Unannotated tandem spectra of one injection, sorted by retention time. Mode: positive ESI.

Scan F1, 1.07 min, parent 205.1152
peak 91.0768 82
peak 115.0756 352
peak 116.0774 72
peak 117.0798 336
peak 118.0864 1000
peak 119.0894 58
peak 127.0749 32
peak 130.0846 167
peak 132.1000 152
peak 133.0995 34
peak 142.0842 240
peak 143.0912 635
peak 144.0987 368
peak 146.0791 440
peak 147.0820 52
peak 155.0792 33
peak 159.1100 81
peak 170.0768 126
peak 188.0837 60

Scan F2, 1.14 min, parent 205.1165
peak 91.0767 77
peak 115.0762 297
peak 116.0781 78
peak 117.0801 286
peak 118.0864 1000
peak 119.0892 59
peak 130.0847 203
peak 131.0901 32
peak 132.1003 140
peak 142.0843 235
peak 143.0907 625
peak 144.0986 285
peak 145.1012 57
peak 146.0790 460
peak 147.0841 65
peak 155.0766 33
peak 159.1104 98
peak 160.0943 32
peak 170.0760 123
peak 188.0852 65

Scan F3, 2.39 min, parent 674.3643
peak 147.0946 65
peak 227.1150 46
peak 233.1413 166
peak 244.1421 1000
peak 245.1430 150
peak 261.1357 93
peak 268.1760 59
peak 407.1953 57
peak 504.2481 72

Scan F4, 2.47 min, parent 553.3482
peak 147.0951 123
peak 183.1647 120
peak 211.1580 228
peak 227.1163 72
peak 244.1429 1000
peak 245.1446 145
peak 310.2216 37
peak 343.2050 31

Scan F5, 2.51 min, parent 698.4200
peak 143.1365 44
peak 171.1286 53
peak 183.1646 309
peak 184.1689 39
peak 199.1218 75
peak 211.1586 412
peak 212.1592 46
peak 215.1509 64
peak 217.1323 597
peak 218.1331 55
peak 268.1774 202
peak 269.1805 33
peak 294.1909 160
peak 295.1944 36
peak 300.1656 48
peak 312.2012 1000
peak 313.2036 135
peak 318.1749 398
peak 319.1785 49
peak 365.2248 67
peak 381.2552 32
peak 383.2357 130
peak 454.3047 34
peak 482.2977 70
peak 510.2962 46
peak 528.3040 193
peak 529.3078 64

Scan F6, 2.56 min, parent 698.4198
peak 127.1065 65
peak 143.1332 66
peak 155.1001 57
peak 171.1243 139
peak 183.1654 265
peak 187.1233 173
peak 189.1044 48
peak 199.1250 118
peak 211.1590 340
peak 215.1513 79
peak 217.1326 578
peak 218.1325 65
peak 226.1345 61
peak 244.1454 56
peak 268.1754 218
peak 294.1950 152
peak 300.1651 79
peak 312.2025 1000
peak 313.2049 158
peak 318.1762 422
peak 319.1780 74
peak 365.2283 56
peak 381.2526 42
peak 383.2358 150
peak 482.3016 80
peak 510.2964 62
peak 528.3045 238
peak 529.3090 61

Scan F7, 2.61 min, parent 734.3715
peak 143.1061 63
peak 147.0947 48
peak 155.0998 67
peak 166.1029 42
peak 171.0925 106
peak 187.1153 60
peak 189.1035 134
peak 226.1360 46
peak 230.0997 43
peak 244.1431 452
peak 245.1450 153
peak 247.1227 133
peak 274.1152 93
peak 341.1911 1000
peak 342.1917 221
peak 343.1993 68
peak 394.1913 98
peak 410.2027 67
peak 414.2315 83
peak 420.1712 47
peak 488.2495 193
peak 489.2502 79
peak 492.2474 50

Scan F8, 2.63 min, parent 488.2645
peak 120.1016 388
peak 127.1044 61
peak 129.1242 96
peak 136.0946 223
peak 147.0941 131
peak 166.1043 164
peak 171.0951 82
peak 183.1615 128
peak 211.1578 773
peak 212.1578 83
peak 217.1464 365
peak 226.1351 54
peak 227.1173 96
peak 229.1681 1000
peak 231.1250 159
peak 232.1293 50
peak 233.1411 101
peak 235.1563 87
peak 244.1428 972
peak 245.1414 302
peak 246.1500 55
peak 261.1306 71
peak 263.1527 169
peak 277.1279 97
peak 279.1731 107
peak 341.1905 728
peak 342.1924 123

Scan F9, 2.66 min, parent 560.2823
peak 120.1013 51
peak 141.1201 98
peak 169.1147 124
peak 217.1448 70
peak 245.1268 1000
peak 246.1275 137
peak 298.1658 53
peak 316.1740 42
peak 392.1863 53

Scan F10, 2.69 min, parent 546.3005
peak 120.1012 49
peak 127.1063 55
peak 129.1188 35
peak 136.0926 65
peak 143.1308 53
peak 171.1012 51
peak 197.1396 34
peak 201.1369 54
peak 233.1414 1000
peak 234.1453 168
peak 244.1464 49
peak 245.1401 36
peak 261.1346 449
peak 262.1364 68
peak 263.1469 53
peak 268.1705 50
peak 279.1460 161
peak 280.1508 36
peak 284.1645 37
peak 285.1689 32
peak 376.1926 88
peak 414.2346 33

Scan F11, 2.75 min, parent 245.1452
peak 98.0836 70
peak 103.0780 154
peak 120.1014 500
peak 121.1063 36
peak 125.0917 38
peak 137.0909 78
peak 153.0839 212
peak 154.0909 1000
peak 155.0926 130
peak 172.1272 177
peak 217.1469 117
peak 245.1415 69

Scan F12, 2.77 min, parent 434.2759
peak 110.0926 173
peak 120.1009 75
peak 129.1219 341
peak 130.0722 91
peak 147.0960 193
peak 169.1444 98
peak 183.1646 77
peak 197.1427 73
peak 198.1392 99
peak 210.1729 116
peak 211.1610 89
peak 216.1483 241
peak 217.1466 134
peak 227.1204 181
peak 244.1424 1000
peak 245.1411 138
peak 253.1645 91
peak 254.1625 127
peak 256.1754 148
peak 263.1507 329
peak 297.2025 215
peak 313.1929 75
peak 315.2118 230
peak 341.2677 87
peak 353.2248 151
peak 369.2544 137
peak 412.2668 115
peak 428.2896 144

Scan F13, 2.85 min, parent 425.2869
peak 116.0928 120
peak 120.0969 50
peak 126.0729 47
peak 169.1502 747
peak 170.1533 67
peak 183.1647 412
peak 184.1674 67
peak 197.1431 509
peak 198.1444 59
peak 211.1591 1000
peak 212.1597 114
peak 215.1518 140
peak 241.1639 32
peak 282.2270 39
peak 310.2231 158
peak 312.2010 75

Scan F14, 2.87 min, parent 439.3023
peak 183.1640 105
peak 211.1582 75
peak 229.1681 1000
peak 230.1706 140
peak 326.2159 591
peak 327.2198 125

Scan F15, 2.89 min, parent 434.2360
peak 110.0932 654
peak 120.1019 172
peak 129.1220 572
peak 130.1234 102
peak 166.0818 101
peak 173.1448 93
peak 176.1329 172
peak 178.1478 96
peak 181.0780 80
peak 198.1375 78
peak 207.1627 195
peak 209.1048 94
peak 217.1468 188
peak 221.1501 118
peak 223.1702 134
peak 226.1329 285
peak 229.1677 94
peak 235.1345 140
peak 244.1443 177
peak 245.1434 88
peak 251.1616 201
peak 263.1495 1000
peak 264.1505 152
peak 289.1725 91
peak 337.1590 127
peak 351.2526 155
peak 355.1667 142
peak 382.1908 92

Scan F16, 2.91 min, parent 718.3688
peak 147.0936 56
peak 203.1374 79
peak 217.1458 46
peak 231.1292 98
peak 244.1417 438
peak 245.1400 101
peak 341.1906 1000
peak 342.1922 148
peak 404.1699 35
peak 488.2525 50

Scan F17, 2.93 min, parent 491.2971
peak 136.0946 189
peak 229.1682 1000
peak 230.1705 132
peak 235.1559 131
peak 245.1408 217
peak 246.1429 50

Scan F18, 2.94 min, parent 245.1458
peak 98.0800 144
peak 103.0767 127
peak 112.0509 43
peak 120.1017 580
peak 126.0672 63
peak 137.0935 47
peak 153.0834 182
peak 154.0915 1000
peak 155.0948 66
peak 172.1287 181
peak 173.1366 55
peak 217.1494 188
peak 245.1422 73

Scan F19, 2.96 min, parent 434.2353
peak 110.0934 697
peak 120.1022 163
peak 129.1227 528
peak 166.0840 151
peak 173.1438 92
peak 176.1332 276
peak 181.0796 86
peak 207.1634 243
peak 209.1029 115
peak 217.1458 85
peak 221.1548 160
peak 223.1669 287
peak 224.1871 74
peak 226.1310 371
peak 229.1677 118
peak 234.1379 167
peak 235.1343 161
peak 244.1399 202
peak 251.1619 197
peak 263.1493 1000
peak 264.1518 245
peak 279.1585 74
peak 289.1729 148
peak 337.1605 201
peak 339.2064 77
peak 351.2550 124
peak 355.1679 322
peak 364.1805 116

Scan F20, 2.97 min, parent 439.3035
peak 183.1645 176
peak 211.1589 164
peak 229.1681 1000
peak 230.1703 115
peak 326.2164 639
peak 327.2192 105

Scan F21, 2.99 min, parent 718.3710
peak 120.1011 51
peak 147.0953 56
peak 155.1133 33
peak 171.0930 61
peak 187.1204 46
peak 195.1288 34
peak 203.1356 111
peak 217.1479 56
peak 226.1345 44
peak 231.1283 112
peak 244.1419 578
peak 245.1389 105
peak 286.1521 62
peak 341.1889 1000
peak 342.1922 204
peak 343.1908 33
peak 344.1978 31
peak 404.1657 76
peak 488.2508 42

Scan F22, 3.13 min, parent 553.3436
peak 141.1188 37
peak 200.1547 248
peak 201.1514 32
peak 228.1485 55
peak 229.1673 1000
peak 230.1694 137
peak 263.1529 67
peak 326.2154 986
peak 327.2189 161
peak 360.1972 47

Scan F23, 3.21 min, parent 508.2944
peak 119.0692 40
peak 120.1019 64
peak 127.1081 37
peak 136.0951 424
peak 137.0979 48
peak 143.1040 47
peak 147.1314 49
peak 155.1007 261
peak 183.1658 247
peak 217.1478 254
peak 218.1519 36
peak 226.1681 93
peak 229.1687 1000
peak 230.1712 199
peak 233.1410 146
peak 240.1838 71
peak 244.1794 412
peak 245.1534 97
peak 249.1734 154
peak 250.1725 44
peak 252.1479 195
peak 261.1357 107
peak 302.1813 51
peak 337.2330 394
peak 338.2374 81
peak 365.2271 235
peak 390.1865 73
peak 399.2118 41

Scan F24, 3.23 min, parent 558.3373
peak 171.1660 34
peak 263.1513 1000
peak 264.1531 150
peak 360.1996 699
peak 361.2047 136

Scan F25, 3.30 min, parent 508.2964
peak 119.0693 62
peak 120.1011 166
peak 127.1072 121
peak 129.1229 74
peak 136.0945 487
peak 137.0970 63
peak 147.1303 137
peak 155.0996 667
peak 156.1038 62
peak 183.1642 372
peak 217.1473 603
peak 218.1503 108
peak 226.1664 157
peak 229.1634 65
peak 233.1411 358
peak 240.1824 257
peak 244.1775 1000
peak 245.1513 146
peak 252.1457 387
peak 261.1341 241
peak 304.7000 150
peak 337.2307 883
peak 338.2361 186
peak 365.2243 582
peak 366.2276 130
peak 399.2083 103
peak 454.3070 79
peak 484.2947 127

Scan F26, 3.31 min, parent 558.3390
peak 195.1281 33
peak 199.1581 31
peak 263.1512 1000
peak 264.1542 160
peak 360.1991 731
peak 361.2026 172

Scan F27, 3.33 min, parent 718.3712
peak 203.1355 87
peak 217.1450 34
peak 231.1285 95
peak 244.1419 392
peak 245.1417 91
peak 341.1901 1000
peak 342.1924 171
peak 404.1701 33
peak 488.2528 44

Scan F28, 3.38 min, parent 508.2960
peak 120.1007 91
peak 129.1222 67
peak 130.1052 65
peak 136.0945 421
peak 147.1315 131
peak 155.1008 472
peak 156.1033 66
peak 183.1647 278
peak 217.1463 596
peak 218.1509 112
peak 226.1664 148
peak 233.1429 325
peak 240.1821 243
peak 244.1769 1000
peak 245.1464 252
peak 252.1454 299
peak 253.1485 85
peak 261.1340 249
peak 268.1761 77
peak 302.1664 63
peak 304.7016 184
peak 337.2301 922
peak 338.2351 206
peak 365.2237 569
peak 366.2265 145
peak 399.2108 120
peak 434.2772 64
peak 484.2979 88

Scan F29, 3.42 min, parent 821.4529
peak 127.1071 74
peak 155.1004 124
peak 169.1501 586
peak 170.1522 67
peak 197.1424 157
peak 215.1525 1000
peak 216.1560 141
peak 254.1593 64
peak 272.1711 531
peak 273.1713 59
peak 310.2200 109
peak 338.1429 521
peak 339.1474 81
peak 351.2083 78
peak 367.2398 121
peak 379.2046 75
peak 385.2494 213
peak 386.2520 55
peak 391.2044 64
peak 409.2138 606
peak 410.2158 135
peak 419.1971 49
peak 437.2066 998
peak 438.2088 283
peak 478.2623 62
peak 550.2936 134
peak 581.3674 145
peak 607.3073 96

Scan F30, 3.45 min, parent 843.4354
peak 169.1497 42
peak 171.0938 40
peak 187.1151 40
peak 197.1354 23
peak 215.1528 87
peak 284.1704 23
peak 338.1398 38
peak 373.2118 61
peak 407.2328 37
peak 409.2132 46
peak 437.2126 54
peak 438.2097 27
peak 442.2686 25
peak 504.2794 234
peak 505.2848 58
peak 506.2860 30
peak 544.2778 29
peak 601.2926 29
peak 603.3475 260
peak 604.3552 81
peak 605.3516 27
peak 647.3021 45
peak 744.3544 219
peak 745.3556 66
peak 843.4233 1000

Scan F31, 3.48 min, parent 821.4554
peak 127.1064 51
peak 155.0986 79
peak 169.1499 455
peak 197.1439 109
peak 215.1521 966
peak 216.1553 98
peak 254.1628 38
peak 272.1716 453
peak 273.1747 57
peak 310.2187 92
peak 338.1419 555
peak 339.1472 85
peak 339.2435 40
peak 367.2399 130
peak 385.2490 253
peak 386.2542 49
peak 409.2127 639
peak 410.2132 160
peak 437.2069 1000
peak 438.2092 252
peak 439.2146 42
peak 522.2960 63
peak 550.2886 168
peak 551.2933 61
peak 581.3646 124
peak 582.3701 41
peak 607.3084 78
peak 608.3122 44

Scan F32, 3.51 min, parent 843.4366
peak 155.0991 431
peak 215.1538 683
peak 244.1407 320
peak 373.2085 775
peak 407.2268 323
peak 504.2798 561
peak 603.3491 1000
peak 744.3587 740

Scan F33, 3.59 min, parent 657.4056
peak 171.1661 91
peak 197.1428 38
peak 199.1598 130
peak 263.1501 634
peak 264.1530 99
peak 296.2050 30
peak 360.1972 1000
peak 361.2010 208
peak 362.2042 32

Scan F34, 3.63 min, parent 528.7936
peak 102.0773 59
peak 127.1083 72
peak 141.1232 65
peak 155.1003 281
peak 169.1137 95
peak 173.1438 87
peak 185.1752 41
peak 186.1398 312
peak 189.1034 40
peak 201.1405 110
peak 214.1343 46
peak 217.1413 65
peak 219.1464 239
peak 226.1647 48
peak 229.1445 52
peak 256.1395 148
peak 284.1353 1000
peak 285.1373 167
peak 300.1677 63
peak 351.2049 42
peak 369.2195 247
peak 370.2268 81
peak 397.2121 320
peak 398.2124 91
peak 399.2244 44
peak 468.2826 45
peak 496.2813 56

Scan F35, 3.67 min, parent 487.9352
peak 116.0922 1000
peak 120.1020 338
peak 129.1223 823
peak 136.0959 197
peak 169.1488 284
peak 181.1431 153
peak 195.1260 140
peak 197.1440 167
peak 209.1123 121
peak 213.1374 171
peak 215.1377 116
peak 217.1462 395
peak 226.1688 799
peak 227.1179 610
peak 230.1562 125
peak 240.1465 443
peak 241.1344 290
peak 245.1394 350
peak 258.1573 292
peak 274.1652 142
peak 326.1806 143
peak 342.1928 109
peak 358.1537 131
peak 361.2208 109
peak 371.1971 190
peak 372.1802 110
peak 376.1801 151
peak 389.1996 330

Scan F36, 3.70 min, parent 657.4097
peak 171.1658 55
peak 197.1406 57
peak 199.1575 141
peak 226.1677 43
peak 227.1170 70
peak 263.1502 557
peak 264.1528 92
peak 296.2041 31
peak 298.2170 30
peak 360.1982 1000
peak 361.2039 217
peak 362.2049 32

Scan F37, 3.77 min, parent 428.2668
peak 155.0959 59
peak 169.1490 376
peak 171.1307 345
peak 181.1165 83
peak 197.1429 592
peak 198.1461 85
peak 199.1235 620
peak 200.1275 51
peak 236.1514 89
peak 254.1582 57
peak 263.1503 503
peak 264.1552 75
peak 270.1936 52
peak 279.1817 69
peak 280.1778 347
peak 281.1835 82
peak 294.1817 46
peak 296.2073 418
peak 297.2112 82
peak 298.1870 1000
peak 299.1906 172
peak 300.1964 69
peak 360.1979 100
peak 369.2570 176
peak 379.2419 114
peak 395.2683 73
peak 397.2502 628
peak 398.2558 162

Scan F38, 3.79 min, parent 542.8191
peak 119.1026 41
peak 169.1498 158
peak 195.0984 43
peak 197.1435 231
peak 198.1449 35
peak 199.1255 72
peak 202.1356 37
peak 212.1184 42
peak 230.1270 201
peak 231.1285 32
peak 263.1501 1000
peak 264.1528 167
peak 268.2097 35
peak 280.1764 67
peak 296.2058 232
peak 298.1880 134
peak 313.1583 38
peak 314.1449 46
peak 331.1702 93
peak 360.1979 398
peak 361.2021 115
peak 369.2507 36
peak 379.2349 48
peak 397.2488 54
peak 527.2808 40

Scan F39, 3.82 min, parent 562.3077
peak 120.1017 214
peak 129.1209 89
peak 169.1487 137
peak 181.1154 108
peak 197.1435 141
peak 209.1063 56
peak 217.1465 160
peak 226.1674 344
peak 227.1695 64
peak 245.1378 93
peak 261.1356 73
peak 263.1481 1000
peak 264.1542 194
peak 279.1820 89
peak 292.1756 64
peak 303.1869 83
peak 317.1812 53
peak 326.1789 202
peak 327.1859 51
peak 355.2121 97
peak 360.1909 61
peak 373.2273 160
peak 389.2258 206
peak 417.2183 51
peak 444.2210 68
peak 489.2397 52
peak 518.2751 61
peak 536.2849 238

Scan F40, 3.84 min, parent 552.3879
peak 183.1648 228
peak 211.1580 359
peak 212.1606 56
peak 229.1680 1000
peak 230.1688 126
peak 306.2265 40
peak 324.2347 59
peak 342.2464 34

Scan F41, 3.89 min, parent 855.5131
peak 197.1410 78
peak 199.1234 59
peak 263.1517 261
peak 264.1533 31
peak 280.1802 34
peak 296.2073 89
peak 298.1864 195
peak 300.1978 30
peak 360.1976 1000
peak 361.2002 212
peak 369.2571 85
peak 395.2701 52
peak 397.2466 398
peak 398.2511 102
peak 468.3216 72
peak 478.2971 44
peak 496.3163 254
peak 497.3150 50
peak 593.3696 30

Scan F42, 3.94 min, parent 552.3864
peak 183.1639 273
peak 184.1667 40
peak 211.1577 377
peak 212.1604 52
peak 229.1678 1000
peak 230.1698 132
peak 306.2268 57
peak 324.2352 56
peak 342.2473 47

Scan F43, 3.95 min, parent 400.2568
peak 112.1067 402
peak 127.1046 271
peak 154.1161 204
peak 155.0982 241
peak 169.1252 706
peak 186.1502 231
peak 197.1169 547
peak 214.1439 1000
peak 217.1475 409
peak 249.1126 271
peak 311.1901 399

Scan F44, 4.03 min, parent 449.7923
peak 112.1086 107
peak 118.1059 43
peak 120.1021 47
peak 127.1067 66
peak 140.0997 54
peak 142.1157 91
peak 154.1130 42
peak 155.0989 132
peak 156.1099 58
peak 157.1255 77
peak 169.1252 335
peak 183.1643 217
peak 186.1499 59
peak 197.1187 217
peak 214.1434 306
peak 215.1425 54
peak 217.1478 108
peak 231.1833 72
peak 274.1656 55
peak 294.1668 58
peak 310.2045 42
peak 311.1903 129
peak 312.1945 37
peak 413.2315 341
peak 414.2336 74
peak 430.2596 1000
peak 431.2592 257
peak 441.2260 102

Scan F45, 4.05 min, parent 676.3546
peak 104.0740 38
peak 120.1017 70
peak 129.1212 53
peak 136.0935 38
peak 166.1038 51
peak 169.1510 83
peak 181.1135 83
peak 197.1413 44
peak 201.1231 59
peak 209.1069 72
peak 217.1471 119
peak 226.1675 278
peak 227.1661 37
peak 229.1142 63
peak 245.1421 72
peak 261.1350 38
peak 263.1497 1000
peak 264.1543 179
peak 320.1687 45
peak 326.1787 92
peak 361.2284 39
peak 371.2136 42
peak 373.2239 50
peak 376.1735 166
peak 389.2210 71
peak 470.2745 38
peak 473.2326 38
peak 489.2410 39

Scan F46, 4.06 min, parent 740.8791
peak 120.1009 31
peak 129.1207 40
peak 166.1032 48
peak 167.1004 31
peak 185.1087 67
peak 209.1068 45
peak 217.1460 198
peak 226.1682 229
peak 227.1685 37
peak 233.1090 152
peak 234.1127 33
peak 245.1406 107
peak 261.1065 60
peak 263.1503 1000
peak 264.1524 95
peak 326.1789 83
peak 371.2119 31
peak 389.2257 57
peak 392.1858 30
peak 588.3007 39
peak 633.3380 53
peak 714.3866 50
peak 715.3815 35

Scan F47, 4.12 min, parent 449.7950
peak 112.1089 95
peak 127.1060 48
peak 142.1162 97
peak 154.1148 40
peak 155.1003 88
peak 156.1117 39
peak 157.1255 53
peak 169.1250 229
peak 183.1652 132
peak 186.1505 46
peak 197.1177 193
peak 214.1433 274
peak 215.1439 36
peak 216.1439 38
peak 217.1473 89
peak 231.1830 70
peak 245.1408 36
peak 294.1687 61
peak 311.1929 120
peak 371.2145 42
peak 399.2077 35
peak 413.2337 348
peak 414.2383 92
peak 430.2612 1000
peak 431.2630 284
peak 432.2642 38
peak 441.2277 111
peak 442.2402 38

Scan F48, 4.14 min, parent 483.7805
peak 140.0886 150
peak 169.1487 496
peak 170.1521 107
peak 184.1548 109
peak 185.1061 88
peak 197.1425 814
peak 198.1467 120
peak 263.1502 1000
peak 264.1516 260
peak 268.2121 94
peak 292.1383 192
peak 293.1499 73
peak 294.1906 127
peak 295.1915 78
peak 296.2069 796
peak 297.2083 130
peak 310.1474 352
peak 311.1479 95
peak 360.1988 422
peak 361.2072 90
peak 365.2607 71
peak 367.2776 134
peak 381.2204 307
peak 393.2584 142
peak 395.2721 431
peak 396.2752 106
peak 409.2153 252
peak 410.2118 73

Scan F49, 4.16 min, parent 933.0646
peak 263.1497 163
peak 360.1985 1000
peak 361.2009 231
peak 381.2190 38
peak 409.2119 91
peak 459.2624 43
peak 480.2855 35
peak 508.2781 164
peak 509.2822 44
peak 607.3469 46
peak 898.5555 145
peak 899.5579 79

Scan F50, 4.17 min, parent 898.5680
peak 112.1074 45
peak 155.0978 45
peak 157.1242 20
peak 169.1237 71
peak 183.1640 100
peak 197.1177 124
peak 211.1580 101
peak 214.1469 25
peak 217.1496 32
peak 231.1827 49
peak 245.1400 32
peak 294.1636 25
peak 302.1638 32
peak 324.2360 61
peak 399.2092 38
peak 413.2344 110
peak 414.2368 33
peak 430.2598 51
peak 441.3108 71
peak 458.2531 36
peak 538.2794 20
peak 623.3645 36
peak 640.3920 21
peak 782.4647 22
peak 799.4843 57
peak 881.5284 52
peak 882.5345 24
peak 898.5547 1000

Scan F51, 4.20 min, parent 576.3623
peak 127.1066 199
peak 155.0984 312
peak 172.1248 94
peak 183.1629 316
peak 197.1295 86
peak 211.1591 280
peak 231.1830 342
peak 240.1701 115
peak 254.1655 145
peak 313.7032 189
peak 314.2015 89
peak 317.2012 118
peak 327.6998 96
peak 331.2055 260
peak 342.2090 562
peak 342.7140 178
peak 356.2063 249
peak 356.7092 127
peak 390.2382 136
peak 390.7352 1000
peak 391.2368 599
peak 404.7336 939
peak 405.2355 425
peak 405.7358 152
peak 410.2570 262
peak 447.2763 187
peak 447.7741 110
peak 564.3268 93

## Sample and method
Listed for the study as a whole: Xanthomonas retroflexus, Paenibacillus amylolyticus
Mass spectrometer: microTOF LC
Study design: Two co-isolated soil bacteria, Xanthomonas retroflexus and Paenibacillus amylolyticus, were spotted on agar alone or side by side. Agar plugs across the colonies and the interaction zone were extracted and analysed by LC-MS/MS metabolomics at 24 and 48 hours to see how the interaction changes the local chemistry.
Medium: 50% tryptic soy agar
Extract: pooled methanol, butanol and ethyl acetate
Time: 48 h
Dataset: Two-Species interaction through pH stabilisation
